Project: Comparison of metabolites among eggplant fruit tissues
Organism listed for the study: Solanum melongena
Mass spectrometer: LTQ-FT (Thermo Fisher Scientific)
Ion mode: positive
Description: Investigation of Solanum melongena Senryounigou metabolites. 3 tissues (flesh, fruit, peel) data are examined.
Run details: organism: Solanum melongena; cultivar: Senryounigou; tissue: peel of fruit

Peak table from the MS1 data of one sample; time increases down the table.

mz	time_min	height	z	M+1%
269.091	31.65	3.7e3	-	-
269.067	31.65	2.7e3	-	-
134.540	31.65	2.4e3	-	-
877.333	31.65	2.4e3	-	-
268.575	31.65	2.4e3	-	-
134.539	31.65	2.3e3	-	-
877.386	31.65	2.3e3	-	-
134.541	31.65	2.2e3	-	-
646.079	31.65	1.9e3	-	-
134.537	31.65	1.5e3	-	-
646.138	31.65	1.5e3	-	-
1123.594	31.65	1.4e3	1	75
1123.809	31.65	1.3e3	-	-
538.187	31.65	1.2e3	-	-
1120.698	31.65	1.0e3	-	-
1123.703	31.68	3.6e3	-	-
877.303	31.68	2.3e3	-	-
317.293	31.68	2.3e3	-	-
1140.619	31.68	1.7e3	-	-
1123.554	31.68	1.4e3	-	-
316.275	31.71	3.5e3	-	-
381.036	31.71	2.1e3	-	-
1123.731	31.71	1.8e3	1	63
878.413	31.71	9.5e2	-	-
1125.687	31.75	2.2e3	-	-
188.017	31.75	9.2e2	-	-
810.828	31.81	1.2e3	-	-
1102.580	31.81	8.0e2	-	-
508.340	31.86	1.6e3	-	-
1104.708	31.86	1.3e3	-	-
405.197	31.86	1.2e3	-	-
540.947	31.90	3.1e3	-	-
1140.704	31.90	1.5e3	-	-
198.185	31.90	1.3e3	-	-
811.443	31.90	1.2e3	-	-
811.374	31.90	9.4e2	-	-
378.016	31.94	2.2e3	-	-
117.590	31.94	1.0e3	-	-
485.287	31.98	2.5e3	-	-
376.019	31.98	1.9e3	-	-
